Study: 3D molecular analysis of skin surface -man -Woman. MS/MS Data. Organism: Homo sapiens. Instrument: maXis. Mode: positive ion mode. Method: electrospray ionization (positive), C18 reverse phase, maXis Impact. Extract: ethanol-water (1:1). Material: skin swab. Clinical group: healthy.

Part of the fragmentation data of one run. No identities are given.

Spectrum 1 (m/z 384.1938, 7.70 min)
TOP, above 70% of base peak: 384.1929
LOW, below 10%: 88.0093 / 133.0609 / 184.1652 / 201.0413 / 208.2016 / 235.1228 / 247.0822 / 252.2588 / 272.0768 / 273.0805 / 275.1334 / 281.8695 / 289.0727 / 291.2663 / 301.1452 / 303.1449 / 310.8414 / 338.6541 / 355.1571 / 362.7366 / 380.9196

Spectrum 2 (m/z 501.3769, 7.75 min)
TOP, above 70% of base peak: 501.3744
LOW, below 10%: 127.0351 / 226.9448 / 226.9728 / 241.1026 / 260.2368 / 263.0699 / 283.1275 / 311.2578 / 375.1074 / 387.0235 / 422.7307 / 455.8222 / 460.1157 / 466.8517 / 477.3431 / 480.2305 / 481.3381 / 481.3616 / 488.1093 / 498.3511 / 499.3812

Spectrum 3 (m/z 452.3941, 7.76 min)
TOP, above 70% of base peak: 435.3719
HIGH, 30-70%: 133.0839 / 135.0960 / 172.0883 / 177.1035 / 187.1567 / 239.1487 / 327.2904 / 347.3091 / 360.8741 / 377.2074 / 395.3573 / 411.7619 / 413.2899 / 436.3671 / 450.2387
MID, 10-30%: 169.0936 / 241.0748 / 309.2820 / 329.2992 / 435.4081 / 436.2973

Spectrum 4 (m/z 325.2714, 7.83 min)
TOP, above 70% of base peak: 325.2715
MID, 10-30%: 267.1794 / 285.2818
LOW, below 10%: 110.8866 / 123.1198 / 132.1580 / 133.0266 / 157.1554 / 169.8658 / 191.0240 / 197.1016 / 204.1920 / 267.0753 / 267.2705 / 280.2614 / 283.0271 / 286.2676

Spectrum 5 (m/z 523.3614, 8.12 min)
TOP, above 70% of base peak: 521.4363
HIGH, 30-70%: 373.2770 / 432.8446 / 466.1962 / 482.4219 / 496.4296 / 517.4524 / 519.9334 / 520.4386
MID, 10-30%: 211.1833 / 212.1824 / 223.8526 / 270.2924 / 312.8843 / 313.3141 / 332.2408 / 370.2182 / 386.3537 / 492.3533 / 494.7590 / 498.4763 / 508.4764

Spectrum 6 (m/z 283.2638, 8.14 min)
TOP, above 70% of base peak: 111.1198 / 135.1625
HIGH, 30-70%: 97.1317 / 109.1373 / 117.1357 / 125.1384 / 129.1359 / 131.9288 / 139.1616 / 141.0892 / 143.1539 / 154.1765 / 158.0742 / 163.2012 / 165.8821 / 167.0585 / 171.1981 / 181.2174 / 191.1667 / 205.2506 / 242.0396 / 274.3438

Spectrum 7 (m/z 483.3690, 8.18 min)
TOP, above 70% of base peak: 483.3690
MID, 10-30%: 452.3036
LOW, below 10%: 83.0818 / 102.0634 / 119.0962 / 125.0917 / 128.0039 / 133.0817 / 153.0924 / 171.1028 / 180.1147 / 205.9020 / 221.2224 / 227.1311 / 239.2330 / 261.9059 / 452.8013 / 452.8374 / 453.2975 / 481.2542 / 481.3202 / 481.3541

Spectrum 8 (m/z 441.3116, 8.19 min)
TOP, above 70% of base peak: 329.1868 / 441.3098
HIGH, 30-70%: 318.1942
MID, 10-30%: 97.1022 / 145.0950 / 188.1055 / 243.1437 / 273.1728 / 276.1511 / 318.6978 / 329.6855 / 330.1858 / 333.1789 / 364.9541 / 397.2474 / 408.7790 / 427.3678 / 430.3266 / 433.7071 / 438.2881 / 439.2398 / 439.3246

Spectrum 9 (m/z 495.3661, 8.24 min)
TOP, above 70% of base peak: 495.3619
MID, 10-30%: 121.9871 / 367.1395 / 432.1040 / 493.3477
LOW, below 10%: 217.0942 / 242.2938 / 243.2831 / 373.2130 / 381.3065 / 382.2955 / 401.3555 / 424.2992 / 425.2058 / 425.8709 / 456.1194 / 457.1147 / 457.4381 / 467.3590 / 492.3793 / 493.2994 / 493.3888

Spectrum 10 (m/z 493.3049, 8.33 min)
TOP, above 70% of base peak: 367.3419 / 476.1518 / 491.4383
HIGH, 30-70%: 135.9528 / 142.9978 / 191.2224 / 202.0858 / 211.0226 / 231.9495 / 287.2266 / 290.2980 / 312.3641 / 338.1166 / 381.7531 / 427.3990 / 454.7068 / 472.9213 / 473.7182 / 490.0735 / 490.4688 / 490.9224 / 491.3391

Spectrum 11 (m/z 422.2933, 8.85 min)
TOP, above 70% of base peak: 422.2874
LOW, below 10%: 95.0823 / 100.9419 / 121.1460 / 135.1161 / 148.1137 / 160.1427 / 219.1755 / 221.9204 / 226.9476 / 228.1726 / 246.1964 / 257.2323 / 266.1995 / 284.9138 / 309.2592 / 328.2615 / 351.3509 / 380.0170 / 382.2397 / 405.3469 / 420.2032

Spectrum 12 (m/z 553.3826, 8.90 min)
TOP, above 70% of base peak: 553.3831
MID, 10-30%: 550.9095
LOW, below 10%: 214.1455 / 223.1747 / 330.4091 / 367.2506 / 391.2957 / 434.7358 / 477.2390 / 482.3223 / 482.7027 / 523.1572 / 540.8542 / 542.3790 / 542.7120 / 543.3752 / 543.8857 / 551.0482 / 551.3613 / 551.4099 / 551.6378 / 551.6978

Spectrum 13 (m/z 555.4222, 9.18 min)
TOP, above 70% of base peak: 555.4177
MID, 10-30%: 178.1109 / 216.9236 / 226.9465 / 255.1622 / 280.2671 / 352.8943 / 362.9290 / 381.3305 / 421.0206 / 426.7247 / 441.2805 / 488.3014 / 509.3085 / 518.7125 / 521.3813 / 534.8745 / 540.0934 / 552.5564 / 553.1929 / 553.4024 / 553.6705

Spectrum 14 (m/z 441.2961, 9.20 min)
TOP, above 70% of base peak: 441.2986
MID, 10-30%: 165.1255 / 219.1924 / 243.2389 / 247.2128 / 330.7731 / 341.3689 / 359.2487 / 408.2580 / 416.5114 / 437.2274 / 438.4852 / 439.3149 / 439.3775
LOW, below 10%: 310.8544 / 337.3905 / 350.9673

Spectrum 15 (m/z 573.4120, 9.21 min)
TOP, above 70% of base peak: 317.1688 / 571.4462 / 573.4138
HIGH, 30-70%: 110.1058 / 117.0906 / 163.1162 / 185.1383 / 359.2638 / 538.3633 / 542.4916 / 542.8335 / 570.4540 / 571.3793
MID, 10-30%: 192.0231 / 295.3045 / 363.2473 / 411.3645 / 413.3773 / 503.9857 / 540.8471 / 542.3293 / 571.7001

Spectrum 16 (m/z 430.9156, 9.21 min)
TOP, above 70% of base peak: 226.9482
MID, 10-30%: 345.0451
LOW, below 10%: 109.0972 / 158.9563 / 338.3564 / 362.9211 / 365.1427 / 378.2775 / 429.2979 / 429.3336 / 429.3804

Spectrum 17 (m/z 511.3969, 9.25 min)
TOP, above 70% of base peak: 511.3943
MID, 10-30%: 226.9454 / 242.9322 / 243.9290 / 280.3408 / 330.2745 / 441.2935 / 442.2954 / 446.8319 / 455.3626 / 463.0526 / 498.9058 / 507.4602 / 508.3591 / 508.5682 / 508.6042 / 508.7702 / 509.4034 / 509.4484 / 509.6551
LOW, below 10%: 336.7992 / 470.3279

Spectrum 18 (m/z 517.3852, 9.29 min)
TOP, above 70% of base peak: 517.3911
HIGH, 30-70%: 233.1175
MID, 10-30%: 196.1363 / 233.2293 / 242.9238 / 252.1077 / 382.7524 / 461.2872 / 470.4376 / 471.3273 / 477.5180 / 494.8836 / 514.4175 / 514.9730 / 515.2078 / 515.3434 / 515.4609
LOW, below 10%: 311.9521 / 313.0287 / 381.3091 / 509.8367 / 514.3724

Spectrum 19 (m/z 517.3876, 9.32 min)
TOP, above 70% of base peak: 517.3858
HIGH, 30-70%: 226.9478 / 233.1174 / 351.9095
MID, 10-30%: 161.0191 / 200.0665 / 234.1233 / 235.7463 / 242.9175 / 291.8990 / 311.9203 / 320.8701 / 361.2718 / 378.9612 / 382.3046 / 428.8509 / 447.9111 / 451.3762 / 453.3658 / 457.3498 / 488.3387 / 515.3589

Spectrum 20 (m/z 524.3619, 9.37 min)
TOP, above 70% of base peak: 522.5949
HIGH, 30-70%: 524.3586
MID, 10-30%: 522.3831
LOW, below 10%: 227.9566 / 235.1405 / 252.8777 / 261.8341 / 270.3125 / 296.3316 / 348.8081 / 381.3732 / 419.9552 / 458.8513 / 467.3491 / 469.4211 / 471.9558 / 499.1629 / 521.4857 / 521.8821 / 522.2604 / 522.4952 / 522.6740

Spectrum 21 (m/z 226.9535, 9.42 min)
TOP, above 70% of base peak: 158.9624
HIGH, 30-70%: 137.0985
MID, 10-30%: 143.9641 / 161.1992 / 211.1278

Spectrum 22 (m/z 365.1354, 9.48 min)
TOP, above 70% of base peak: 365.1317
MID, 10-30%: 158.9649
LOW, below 10%: 82.8708 / 197.0160 / 218.1259 / 226.8029 / 226.9494 / 227.2408 / 228.0426 / 243.1002 / 252.8704 / 252.8957 / 270.7054 / 277.3310 / 278.8977 / 322.1194 / 358.4326 / 362.6843 / 363.1696 / 363.1962

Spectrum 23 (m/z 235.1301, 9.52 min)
TOP, above 70% of base peak: 235.1272
MID, 10-30%: 135.0529 / 136.0563 / 153.9193 / 174.1579

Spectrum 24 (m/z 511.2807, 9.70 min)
TOP, above 70% of base peak: 142.9380
HIGH, 30-70%: 151.0764 / 156.9849 / 160.9473 / 242.9282 / 243.9437 / 285.3373 / 339.2608 / 469.3468 / 508.5887 / 509.5822
MID, 10-30%: 260.8875 / 377.3368 / 498.4684 / 508.5535 / 509.5357

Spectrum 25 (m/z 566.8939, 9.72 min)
TOP, above 70% of base peak: 226.9496 / 362.9247
HIGH, 30-70%: 227.9528 / 430.9136 / 564.3552
MID, 10-30%: 105.9557 / 136.9987 / 158.8755 / 186.0786 / 216.9198 / 243.1636 / 294.9390 / 298.3452 / 366.9351 / 430.3281 / 499.3738 / 534.8493 / 535.3558 / 547.4336 / 564.1755 / 564.4061 / 564.9227

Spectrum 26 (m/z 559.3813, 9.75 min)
TOP, above 70% of base peak: 559.3780
MID, 10-30%: 90.9765 / 148.9414 / 216.9179 / 288.1491 / 301.1827 / 331.9295 / 361.2137 / 379.9058 / 420.8780 / 420.9066 / 421.3682 / 430.9209 / 431.3672 / 491.3236 / 538.9427 / 555.8602 / 556.3480 / 556.6958 / 556.8978 / 557.4290 / 557.6918

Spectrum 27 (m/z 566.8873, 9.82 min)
TOP, above 70% of base peak: 226.9507 / 362.9263
MID, 10-30%: 123.8454 / 158.9598 / 217.1475 / 230.9275 / 285.1478 / 294.9445 / 295.9443 / 339.1130 / 363.9211 / 363.9933 / 365.9211 / 430.9195 / 431.9250 / 433.0821 / 534.3525 / 550.4977 / 552.5404 / 563.4055 / 563.8450 / 564.4123

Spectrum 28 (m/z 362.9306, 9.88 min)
TOP, above 70% of base peak: 226.9529
HIGH, 30-70%: 158.9618
MID, 10-30%: 115.9612 / 197.8151 / 226.8503 / 227.9548 / 269.9393 / 294.9335 / 304.1619 / 323.7933 / 325.3459 / 360.3268 / 361.3438 / 361.3703
LOW, below 10%: 186.7951 / 200.9741 / 237.9304 / 246.1327 / 287.1039 / 307.3045 / 325.2562 / 362.9308

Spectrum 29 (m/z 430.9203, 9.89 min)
TOP, above 70% of base peak: 226.9504
MID, 10-30%: 218.1841 / 227.9554
LOW, below 10%: 83.1201 / 94.8832 / 134.9251 / 154.0522 / 155.1336 / 158.9697 / 228.9515 / 294.9330 / 362.9222 / 363.9402 / 365.1372 / 416.2499 / 428.2371 / 429.1845 / 429.3082
